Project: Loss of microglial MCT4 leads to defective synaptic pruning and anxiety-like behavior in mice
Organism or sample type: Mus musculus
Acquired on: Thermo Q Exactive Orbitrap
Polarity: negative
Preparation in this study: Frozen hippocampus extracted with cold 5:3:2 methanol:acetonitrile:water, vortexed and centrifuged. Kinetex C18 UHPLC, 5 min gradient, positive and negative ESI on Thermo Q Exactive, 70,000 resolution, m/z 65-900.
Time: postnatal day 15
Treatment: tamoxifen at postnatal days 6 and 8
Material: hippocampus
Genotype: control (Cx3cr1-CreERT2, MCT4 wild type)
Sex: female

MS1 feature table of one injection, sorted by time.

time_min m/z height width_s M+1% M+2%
1.95 622.336 1.3e4 3 - -
1.95 732.373 1.2e4 3 32 -
1.95 662.330 1.2e4 3 - -
1.95 690.362 8.8e3 2 - -
1.95 910.472 4.8e3 2 - -
1.95 817.578 3.8e3 6 - -
1.95 313.238 3.1e3 7 - -
1.96 636.351 1.0e4 3 - -
1.96 928.482 8.7e3 4 - -
1.96 926.469 7.9e3 3 - -
1.96 341.091 7.7e3 12 - -
1.96 229.180 5.9e3 4 - -
1.96 427.200 5.3e3 8 - -
1.96 676.346 4.5e3 3 - -
1.96 115.002 3.4e3 4 - -
1.97 634.336 5.7e4 3 37 -
1.97 648.351 9.5e3 3 - -
1.97 437.267 8.9e3 3 - -
1.97 844.606 7.4e3 12 63 -
1.97 930.485 7.1e3 2 - -
1.97 125.899 6.1e3 3 - -
1.97 419.283 6.0e3 9 - -
1.97 828.574 5.3e3 7 - -
1.97 375.260 4.8e3 6 - -
1.97 746.386 3.4e3 3 - -
1.97 912.486 3.2e3 3 - -
1.98 429.180 7.8e4 11 25 9
1.98 357.122 6.8e4 11 - -
1.98 282.207 5.8e4 6 18 -
1.98 221.103 2.9e4 14 - -
1.98 804.576 2.2e4 9 48 -
1.98 524.278 1.8e4 9 24 -
1.98 391.288 1.6e4 33 - -
1.98 790.559 1.4e4 11 - -
1.98 760.513 1.3e4 7 - -
1.98 830.591 1.2e4 11 - -
1.98 818.591 1.1e4 11 54 -
1.98 421.262 1.1e4 11 - -
1.98 931.494 1.1e4 3 89 -
1.98 650.367 1.0e4 2 - -
